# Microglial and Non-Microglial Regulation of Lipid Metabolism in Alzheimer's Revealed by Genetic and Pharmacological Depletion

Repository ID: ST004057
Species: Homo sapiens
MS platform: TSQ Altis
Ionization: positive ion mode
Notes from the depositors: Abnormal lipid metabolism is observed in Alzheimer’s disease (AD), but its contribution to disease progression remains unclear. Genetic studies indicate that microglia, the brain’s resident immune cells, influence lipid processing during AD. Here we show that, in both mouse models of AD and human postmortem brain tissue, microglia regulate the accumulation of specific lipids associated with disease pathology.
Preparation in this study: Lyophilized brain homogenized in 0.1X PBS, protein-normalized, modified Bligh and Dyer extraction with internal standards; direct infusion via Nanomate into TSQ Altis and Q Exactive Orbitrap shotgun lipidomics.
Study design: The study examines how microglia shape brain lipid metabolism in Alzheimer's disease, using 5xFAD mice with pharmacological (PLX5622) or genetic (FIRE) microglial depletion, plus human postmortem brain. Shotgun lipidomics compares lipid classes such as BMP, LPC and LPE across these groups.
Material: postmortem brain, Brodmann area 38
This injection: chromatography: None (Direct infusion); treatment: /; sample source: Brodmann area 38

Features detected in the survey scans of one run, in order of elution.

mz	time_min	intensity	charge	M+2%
919.6	6.07	2.7e5	-	-
859.0	6.07	2.7e5	-	-
858.1	6.07	2.6e5	-	-
612.7	6.07	2.4e5	-	-
970.2	6.07	2.4e5	-	-
602.2	6.07	2.1e5	-	-
644.4	6.08	2.6e5	-	-
911.4	6.08	2.4e5	-	-
917.8	6.08	2.3e5	-	-
907.0	6.08	2.2e5	-	-
995.9	6.08	2.2e5	-	-
886.7	6.09	2.8e5	-	-
984.6	6.09	2.8e5	-	-
927.4	6.09	2.8e5	-	-
870.3	6.09	2.7e5	-	-
988.3	6.09	2.6e5	-	-
986.5	6.09	2.6e5	-	-
951.0	6.09	2.1e5	-	-
990.1	6.09	1.9e5	-	-
641.4	6.11	2.8e5	-	-
655.9	6.11	2.8e5	-	-
872.1	6.11	2.6e5	-	-
975.0	6.12	2.8e5	1	-
701.9	6.12	2.8e5	-	-
837.2	6.12	2.7e5	-	-
925.7	6.12	2.6e5	-	-
912.2	6.12	2.5e5	-	-
875.3	6.12	1.9e5	-	-
878.9	6.12	1.7e5	-	-
727.6	6.13	2.6e5	-	-
881.9	6.13	2.4e5	-	-
965.1	6.15	2.7e5	-	-
882.9	6.16	2.8e5	-	-
888.3	6.16	2.7e5	-	-
856.0	6.16	2.0e5	-	-
942.3	6.17	2.5e5	-	-
608.8	6.17	2.5e5	-	-
918.2	6.17	2.4e5	-	-
870.8	6.17	2.4e5	-	-
940.1	6.17	2.1e5	-	-
623.6	6.19	2.7e5	-	-
628.7	6.19	2.3e5	-	-
972.0	6.19	2.2e5	-	-
910.1	6.19	2.1e5	-	-
870.0	6.20	2.5e5	-	-
869.1	6.20	2.3e5	-	-
610.3	6.20	2.3e5	-	-
823.1	6.20	2.2e5	-	-
638.0	6.20	2.1e5	-	-
934.7	6.21	2.7e5	-	-
985.5	6.21	2.7e5	-	-
920.0	6.21	2.6e5	-	-
875.0	6.23	2.7e5	-	-
953.5	6.23	2.7e5	-	-
905.1	6.23	2.6e5	-	-
987.7	6.23	2.3e5	-	-
960.7	6.23	2.1e5	-	-
978.4	6.24	2.8e5	-	-
890.4	6.24	2.6e5	-	-
980.7	6.24	2.4e5	-	-
659.0	6.25	2.8e5	-	-
888.0	6.25	2.7e5	-	-
949.1	6.25	2.7e5	-	-
939.6	6.25	2.6e5	-	-
602.7	6.25	2.5e5	-	-
977.0	6.25	1.7e5	-	-
900.2	6.27	2.8e5	-	-
615.8	6.27	2.2e5	-	-
926.1	6.28	2.4e5	-	-
973.6	6.28	2.2e5	-	-
889.7	6.29	2.8e5	-	-
912.7	6.29	2.7e5	-	-
883.2	6.29	2.7e5	-	-
668.6	6.29	2.6e5	-	-
952.0	6.29	2.4e5	-	-
654.2	6.29	2.3e5	-	-
882.1	6.29	2.1e5	-	-
640.9	6.31	2.7e5	-	-
909.6	6.32	2.7e5	-	-
989.7	6.32	2.5e5	-	-
953.9	6.32	2.5e5	1	-
968.7	6.32	2.4e5	-	-
994.9	6.32	2.3e5	-	-
856.1	6.32	2.3e5	-	-
917.0	6.32	2.3e5	-	-
857.2	6.32	2.3e5	-	-
976.3	6.35	2.5e5	-	-
919.4	6.35	2.1e5	-	-
988.6	6.36	2.4e5	-	-
964.1	6.36	2.2e5	-	-
893.1	6.37	2.6e5	-	-
982.8	6.37	2.1e5	-	-
973.0	6.37	1.9e5	-	-
645.9	6.39	2.6e5	-	-
623.9	6.40	2.6e5	-	-
943.4	6.40	2.5e5	-	-
996.8	6.40	2.4e5	-	-
665.7	6.40	2.4e5	-	-
992.2	6.40	2.3e5	-	-
981.2	6.40	2.3e5	-	-
